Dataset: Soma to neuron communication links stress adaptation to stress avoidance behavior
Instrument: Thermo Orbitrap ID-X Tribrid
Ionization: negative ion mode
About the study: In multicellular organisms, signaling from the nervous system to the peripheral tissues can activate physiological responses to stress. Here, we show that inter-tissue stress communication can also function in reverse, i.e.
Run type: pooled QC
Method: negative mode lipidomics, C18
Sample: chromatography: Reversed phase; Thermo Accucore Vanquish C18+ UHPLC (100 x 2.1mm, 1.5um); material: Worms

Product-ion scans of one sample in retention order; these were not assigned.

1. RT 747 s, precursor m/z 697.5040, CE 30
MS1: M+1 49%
mz,intensity
75.626,752
77.816,701
129.080,614
172.299,760
186.704,727
201.415,728
366.639,999
553.941,732

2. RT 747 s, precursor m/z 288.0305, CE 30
mz,intensity
59.014,999
185.963,60
203.973,100
227.973,182
228.980,46
269.176,16

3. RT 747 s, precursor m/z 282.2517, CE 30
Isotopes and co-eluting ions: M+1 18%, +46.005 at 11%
mz,intensity
83.050,66
91.946,64
239.169,63
282.252,999

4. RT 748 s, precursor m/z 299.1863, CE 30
mz,intensity
59.014,999
87.009,574
299.190,935

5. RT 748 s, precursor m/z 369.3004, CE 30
mz,intensity
59.014,712
79.041,372
90.943,398
369.306,999

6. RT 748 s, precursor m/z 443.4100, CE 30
mz,intensity
59.014,999
67.937,80
86.043,102
270.860,97
295.093,98
307.193,85
359.154,546
427.216,358

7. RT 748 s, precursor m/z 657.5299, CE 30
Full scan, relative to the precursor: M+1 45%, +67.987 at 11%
mz,intensity
70.079,841
147.903,844
163.925,766
180.090,999

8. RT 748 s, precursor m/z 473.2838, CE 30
mz,intensity
59.014,290
87.009,71
278.191,60
473.283,999

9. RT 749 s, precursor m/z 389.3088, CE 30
mz,intensity
59.014,999
87.009,79
151.177,50
170.132,47

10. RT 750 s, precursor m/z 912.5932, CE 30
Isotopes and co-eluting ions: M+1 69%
mz,intensity
141.017,999
283.492,36
361.385,36

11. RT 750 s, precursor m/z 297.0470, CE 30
mz,intensity
73.029,406
297.048,999

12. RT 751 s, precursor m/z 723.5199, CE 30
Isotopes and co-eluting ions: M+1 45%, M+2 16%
mz,intensity
115.239,999
116.576,939

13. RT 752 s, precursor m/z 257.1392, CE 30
mz,intensity
87.009,700
100.080,292
155.071,385
257.141,999

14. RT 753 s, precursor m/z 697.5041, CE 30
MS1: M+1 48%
mz,intensity
126.850,999
245.557,948

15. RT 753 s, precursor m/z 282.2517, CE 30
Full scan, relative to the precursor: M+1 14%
mz,intensity
54.488,61
81.097,70
119.725,73
122.629,82
265.783,70
282.251,999

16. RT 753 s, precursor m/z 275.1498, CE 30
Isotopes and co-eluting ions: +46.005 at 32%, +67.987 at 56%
mz,intensity
59.014,891
97.066,426
275.152,999

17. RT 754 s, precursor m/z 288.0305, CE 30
mz,intensity
59.014,999
60.032,18
185.963,68
203.972,97
227.973,161
228.980,40

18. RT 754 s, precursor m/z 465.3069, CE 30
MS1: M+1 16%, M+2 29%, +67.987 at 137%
mz,intensity
59.014,999
273.181,225
336.980,249

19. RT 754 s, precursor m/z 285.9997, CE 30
mz,intensity
59.014,999

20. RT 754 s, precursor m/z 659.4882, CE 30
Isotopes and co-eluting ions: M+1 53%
mz,intensity
76.968,938
102.896,886
321.951,951
651.905,999

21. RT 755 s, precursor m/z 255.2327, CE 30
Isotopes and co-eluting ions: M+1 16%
mz,intensity
87.009,7
255.232,999

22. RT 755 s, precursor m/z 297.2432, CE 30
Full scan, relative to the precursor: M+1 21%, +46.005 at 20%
mz,intensity
207.027,37
297.243,999

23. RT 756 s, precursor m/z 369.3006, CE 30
mz,intensity
59.014,999
99.009,822
101.122,857
135.157,821
140.028,800
341.819,844

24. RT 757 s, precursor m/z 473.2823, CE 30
mz,intensity
59.014,377
143.071,63
152.193,58
159.884,56
473.283,999

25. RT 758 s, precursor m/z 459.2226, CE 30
mz,intensity
59.014,999
113.061,308
348.039,273

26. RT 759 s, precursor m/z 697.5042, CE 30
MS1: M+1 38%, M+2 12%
mz,intensity
82.540,794
103.781,782
300.689,887
529.098,999

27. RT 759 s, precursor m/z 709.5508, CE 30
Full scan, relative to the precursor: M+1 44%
mz,intensity
140.011,35
241.217,419
242.222,28
288.293,999
289.296,40
438.264,59
709.555,126

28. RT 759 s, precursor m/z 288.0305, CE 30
mz,intensity
59.014,999
158.055,16
185.964,63
203.973,130
227.973,153
228.001,22
228.981,46

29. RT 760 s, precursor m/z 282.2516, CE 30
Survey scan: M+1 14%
mz,intensity
57.867,66
63.646,67
64.628,65
66.277,72
90.815,57
275.465,61
282.252,999

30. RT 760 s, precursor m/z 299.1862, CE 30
mz,intensity
59.014,758
87.009,411
113.062,277
155.995,219
217.004,301
299.190,999

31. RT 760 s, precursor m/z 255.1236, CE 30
mz,intensity
255.123,10
255.160,15
255.197,130
255.232,999
255.260,15

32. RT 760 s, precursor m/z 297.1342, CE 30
mz,intensity
297.174,47
297.205,59
297.243,999
297.280,160

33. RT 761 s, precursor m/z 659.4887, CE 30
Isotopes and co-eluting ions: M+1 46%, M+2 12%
mz,intensity
127.955,846
206.263,825
327.357,970
601.836,999

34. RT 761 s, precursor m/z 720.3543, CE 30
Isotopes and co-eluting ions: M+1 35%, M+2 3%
mz,intensity
84.853,999
123.108,997

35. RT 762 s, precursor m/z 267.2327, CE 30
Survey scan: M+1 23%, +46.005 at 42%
mz,intensity
85.240,51
267.232,999

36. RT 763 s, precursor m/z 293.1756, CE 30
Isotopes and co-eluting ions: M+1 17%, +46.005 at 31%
mz,intensity
103.006,383
120.018,374
142.909,331
151.186,317
193.160,999
293.178,621

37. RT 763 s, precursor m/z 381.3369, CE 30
mz,intensity
133.887,111
308.074,122
329.208,122
381.339,999

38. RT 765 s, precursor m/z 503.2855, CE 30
mz,intensity
59.014,999
68.287,370
108.749,288
112.259,366
376.223,380
485.844,350

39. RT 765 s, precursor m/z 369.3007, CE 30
mz,intensity
59.014,779
99.897,299
311.223,412
369.298,999

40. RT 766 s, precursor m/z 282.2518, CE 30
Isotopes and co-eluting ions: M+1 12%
mz,intensity
53.904,62
59.045,62
88.050,65
282.252,999

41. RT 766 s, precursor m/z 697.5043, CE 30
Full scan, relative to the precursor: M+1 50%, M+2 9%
mz,intensity
111.108,770
160.819,842
185.782,999
235.434,886

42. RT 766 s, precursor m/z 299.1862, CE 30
mz,intensity
59.014,735
87.009,514
217.006,381
299.189,999

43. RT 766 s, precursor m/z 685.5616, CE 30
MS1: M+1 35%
mz,intensity
81.718,959
91.493,999

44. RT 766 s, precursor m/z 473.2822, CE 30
mz,intensity
59.014,295
143.071,85
473.282,999

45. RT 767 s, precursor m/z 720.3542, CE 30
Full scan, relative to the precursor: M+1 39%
mz,intensity
96.076,906
202.115,999
206.580,917

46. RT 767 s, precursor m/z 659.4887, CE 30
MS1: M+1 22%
mz,intensity
92.531,921
97.970,929
185.159,890
201.549,805
230.050,999

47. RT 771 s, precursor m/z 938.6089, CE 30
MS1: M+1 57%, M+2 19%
mz,intensity
141.017,999
501.731,82
567.614,72
616.484,75

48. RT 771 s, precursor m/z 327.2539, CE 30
mz,intensity
59.014,254
113.062,172
159.208,164
206.191,144
309.244,170
327.256,999

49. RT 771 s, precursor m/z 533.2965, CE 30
mz,intensity
59.014,999
79.930,338
97.066,476
97.193,340
147.309,377
242.471,331
399.583,326

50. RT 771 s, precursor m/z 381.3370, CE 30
mz,intensity
59.014,168
66.645,136
67.779,145
75.633,130
104.257,138
190.543,153
211.034,136
381.338,999

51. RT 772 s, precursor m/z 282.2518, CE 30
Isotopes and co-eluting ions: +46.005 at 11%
mz,intensity
51.806,60
51.931,63
73.269,74
73.819,63
78.282,68
81.247,59
128.303,59
226.483,68
228.702,72
282.252,999

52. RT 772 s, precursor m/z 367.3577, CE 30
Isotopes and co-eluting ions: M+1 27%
mz,intensity
114.035,18
367.358,999

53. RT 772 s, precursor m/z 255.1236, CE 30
mz,intensity
87.009,926
255.124,999

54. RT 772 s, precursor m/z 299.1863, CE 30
mz,intensity
57.035,324
59.014,804
87.009,461
217.003,356
299.190,999

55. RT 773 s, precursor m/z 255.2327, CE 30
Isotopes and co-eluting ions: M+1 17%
mz,intensity
255.123,9
255.161,13
255.197,117
255.232,999
255.259,18
255.286,7
255.303,8

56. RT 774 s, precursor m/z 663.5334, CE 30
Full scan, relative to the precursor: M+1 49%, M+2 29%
mz,intensity
95.919,853
124.416,903
203.081,999

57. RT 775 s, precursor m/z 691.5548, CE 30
mz,intensity
140.012,77
241.217,999
242.221,655
242.252,35
269.248,607
270.252,559
315.988,21
330.176,23
449.282,27
467.298,41

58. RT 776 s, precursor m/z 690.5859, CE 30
mz,intensity
140.012,34
196.038,30
241.217,999
242.220,78
255.233,12
269.248,713
270.253,48
438.264,28
448.285,11
466.293,31

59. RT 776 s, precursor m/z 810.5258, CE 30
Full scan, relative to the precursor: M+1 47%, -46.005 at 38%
mz,intensity
152.996,27
269.249,296
279.233,999
280.237,50
281.246,27
303.234,29
466.297,47
705.259,26
723.493,36
728.522,245

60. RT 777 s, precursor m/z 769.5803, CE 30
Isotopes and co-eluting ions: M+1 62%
mz,intensity
88.610,154
118.633,127
122.227,149
141.017,999
206.388,139
318.867,142
469.784,135

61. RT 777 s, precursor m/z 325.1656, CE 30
mz,intensity
57.035,999

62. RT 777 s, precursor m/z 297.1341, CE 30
mz,intensity
201.826,542
297.133,999

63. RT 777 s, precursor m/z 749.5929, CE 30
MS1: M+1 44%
mz,intensity
121.030,999
303.234,250
304.237,233
470.310,100
588.110,104

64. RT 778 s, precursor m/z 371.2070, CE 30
mz,intensity
57.035,673
59.014,999
87.009,624
144.880,428
243.857,543
257.919,481
311.155,535
337.146,532
371.211,906

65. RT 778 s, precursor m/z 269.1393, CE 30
mz,intensity
96.880,999

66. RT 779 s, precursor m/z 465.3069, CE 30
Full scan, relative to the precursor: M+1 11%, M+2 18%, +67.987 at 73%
mz,intensity
58.909,281
59.009,293
59.014,999
60.034,325
61.072,333
254.207,266
284.818,337
405.288,366

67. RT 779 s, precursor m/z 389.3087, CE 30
mz,intensity
59.014,999
94.931,47
96.639,59
97.067,53

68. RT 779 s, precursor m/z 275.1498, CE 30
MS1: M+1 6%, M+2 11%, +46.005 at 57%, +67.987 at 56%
mz,intensity
57.035,400
59.014,955
143.072,343
143.117,296
275.152,999

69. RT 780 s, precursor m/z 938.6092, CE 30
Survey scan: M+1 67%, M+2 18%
mz,intensity
141.017,999
253.290,35
279.235,59
785.097,33

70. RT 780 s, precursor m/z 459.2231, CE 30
mz,intensity
50.077,291
53.971,270
59.014,999
62.023,247
72.893,268
118.885,298
129.053,253
402.110,283
459.229,506

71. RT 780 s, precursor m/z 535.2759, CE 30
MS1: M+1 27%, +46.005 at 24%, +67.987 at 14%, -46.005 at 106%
mz,intensity
59.014,665
97.066,999
99.045,869
492.741,596
519.948,551

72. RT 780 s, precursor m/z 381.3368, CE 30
mz,intensity
159.127,132
250.194,162
311.348,135
381.335,999

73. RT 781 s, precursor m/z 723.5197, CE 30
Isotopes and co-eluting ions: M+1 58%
mz,intensity
83.383,999
241.156,765
401.978,892
411.792,838

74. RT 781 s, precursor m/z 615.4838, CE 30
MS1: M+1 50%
mz,intensity
68.661,988
86.479,999
131.887,827
166.300,803

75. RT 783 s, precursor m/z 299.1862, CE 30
mz,intensity
59.014,830
87.009,885
100.987,437
299.189,999

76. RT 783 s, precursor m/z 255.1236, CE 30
mz,intensity
140.905,563
255.124,999

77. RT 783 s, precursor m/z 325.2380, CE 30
mz,intensity
325.199,329
325.238,999
325.277,432
325.314,652

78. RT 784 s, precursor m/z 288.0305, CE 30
mz,intensity
59.014,999
185.963,50
186.942,19
203.973,138
227.973,160
228.980,51

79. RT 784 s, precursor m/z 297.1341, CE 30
mz,intensity
69.845,999

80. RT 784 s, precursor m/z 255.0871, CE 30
mz,intensity
147.964,999

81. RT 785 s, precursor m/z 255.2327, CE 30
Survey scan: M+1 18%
mz,intensity
87.009,7
255.232,999

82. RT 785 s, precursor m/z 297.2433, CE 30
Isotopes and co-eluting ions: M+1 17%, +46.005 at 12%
mz,intensity
57.039,33
297.243,999

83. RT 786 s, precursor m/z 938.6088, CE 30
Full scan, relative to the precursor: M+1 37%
mz,intensity
119.728,90
141.017,999
212.932,88
454.917,87

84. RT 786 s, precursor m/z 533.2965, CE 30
mz,intensity
59.014,999
80.977,570
81.903,627
109.078,546
113.019,615
354.845,606
358.813,685

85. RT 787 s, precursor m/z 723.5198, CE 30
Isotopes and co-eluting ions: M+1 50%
mz,intensity
81.216,999
101.489,916
192.359,938
204.852,946
225.173,926
282.265,978

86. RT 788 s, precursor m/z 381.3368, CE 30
mz,intensity
58.933,155
304.241,169
315.375,187
381.337,999

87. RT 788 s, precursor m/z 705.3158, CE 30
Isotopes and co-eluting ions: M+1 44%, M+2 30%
mz,intensity
117.130,220
255.232,297
256.237,591
267.234,741
268.238,999
269.239,593
430.335,231
561.205,601
629.265,409
645.297,810

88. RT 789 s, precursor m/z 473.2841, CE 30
mz,intensity
59.014,292
87.009,76
143.072,107
201.864,77
473.283,999

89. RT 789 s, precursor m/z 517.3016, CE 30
mz,intensity
59.014,999
91.866,595
97.066,702
510.182,654

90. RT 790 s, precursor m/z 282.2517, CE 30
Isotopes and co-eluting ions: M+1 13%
mz,intensity
68.578,80
137.098,88
156.754,77
253.865,82
282.252,999

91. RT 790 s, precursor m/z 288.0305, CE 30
mz,intensity
59.014,999
74.060,19
143.951,27
143.966,20
185.963,47
203.973,113
227.973,122
228.982,52

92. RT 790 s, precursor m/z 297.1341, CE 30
mz,intensity
55.029,999

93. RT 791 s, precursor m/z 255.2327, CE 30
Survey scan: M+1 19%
mz,intensity
87.008,6
255.232,999

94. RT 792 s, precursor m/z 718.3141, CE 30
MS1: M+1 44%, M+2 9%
mz,intensity
180.144,177
267.232,953
268.236,999
269.248,474
270.254,286
374.725,160

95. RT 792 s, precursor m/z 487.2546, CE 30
mz,intensity
59.014,999
87.009,500
127.039,553
138.157,402
151.050,537
162.928,412
340.128,445
403.882,425
434.108,396

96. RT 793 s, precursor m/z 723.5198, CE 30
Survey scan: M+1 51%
mz,intensity
297.359,833
650.515,999

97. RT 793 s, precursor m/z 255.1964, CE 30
mz,intensity
87.009,105
255.197,999

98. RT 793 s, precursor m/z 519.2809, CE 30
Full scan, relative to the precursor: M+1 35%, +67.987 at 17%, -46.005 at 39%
mz,intensity
59.014,999
77.937,563
79.890,599
113.061,566
177.943,494
179.858,558
351.900,492
377.403,501

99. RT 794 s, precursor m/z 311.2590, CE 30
mz,intensity
73.030,280
267.197,262
311.260,999

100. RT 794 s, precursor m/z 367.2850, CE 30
mz,intensity
367.287,408
367.357,999
540.205,228
682.640,231
838.479,209
986.945,240
1772.236,227

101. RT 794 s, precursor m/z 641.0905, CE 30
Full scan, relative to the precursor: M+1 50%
mz,intensity
94.997,999
173.027,707
177.131,672
496.933,628

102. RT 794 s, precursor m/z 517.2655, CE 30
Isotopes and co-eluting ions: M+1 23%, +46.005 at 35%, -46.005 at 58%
mz,intensity
59.014,999
76.652,318
90.861,341
148.323,417
223.507,348
393.034,380

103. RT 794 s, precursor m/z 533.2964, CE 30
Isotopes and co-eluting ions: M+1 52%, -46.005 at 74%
mz,intensity
59.014,999
69.917,697
78.761,685
96.793,828
99.045,787

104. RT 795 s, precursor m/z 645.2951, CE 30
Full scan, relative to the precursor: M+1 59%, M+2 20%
mz,intensity
561.202,999
562.204,188
629.263,760
630.274,115
645.298,527

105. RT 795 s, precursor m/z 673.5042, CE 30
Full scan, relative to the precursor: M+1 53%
mz,intensity
194.957,893
435.481,999

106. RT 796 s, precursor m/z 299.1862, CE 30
mz,intensity
59.014,609
87.009,456
99.045,302
157.136,255
299.188,999

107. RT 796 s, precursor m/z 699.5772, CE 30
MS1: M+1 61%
mz,intensity
74.750,376
234.347,450
279.233,955
280.236,999

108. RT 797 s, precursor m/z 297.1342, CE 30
mz,intensity
112.101,999

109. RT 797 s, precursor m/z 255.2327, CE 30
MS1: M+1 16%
mz,intensity
87.009,9
255.232,999

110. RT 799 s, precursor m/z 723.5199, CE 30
mz,intensity
80.221,76
275.203,205
279.233,999
279.269,106

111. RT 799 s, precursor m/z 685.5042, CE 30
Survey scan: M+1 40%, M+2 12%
mz,intensity
97.758,999
152.484,847
171.658,854
214.418,899
219.745,899
286.279,817
643.217,881

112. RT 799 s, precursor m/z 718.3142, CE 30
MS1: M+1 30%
mz,intensity
146.013,854
177.078,814
315.209,999
485.728,810

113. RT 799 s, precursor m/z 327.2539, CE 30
mz,intensity
54.922,154
59.014,320
139.077,168
298.904,156
327.256,999

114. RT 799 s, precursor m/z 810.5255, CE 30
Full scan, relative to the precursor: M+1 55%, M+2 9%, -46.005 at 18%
mz,intensity
267.233,132
269.248,307
279.233,999
279.268,82
280.237,48
281.251,71
283.264,48
728.520,290
729.526,49
735.806,45

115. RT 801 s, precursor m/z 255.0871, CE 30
mz,intensity
85.900,999

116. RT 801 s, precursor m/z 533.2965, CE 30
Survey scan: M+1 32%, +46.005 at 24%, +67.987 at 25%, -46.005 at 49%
mz,intensity
59.014,999
97.066,641
105.023,532
348.095,599
444.733,561

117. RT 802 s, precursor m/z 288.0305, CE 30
mz,intensity
59.014,999
185.963,45
203.973,140
227.973,167
228.982,41

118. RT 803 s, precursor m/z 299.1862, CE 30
mz,intensity
59.014,999
87.009,422
113.061,315
299.189,906
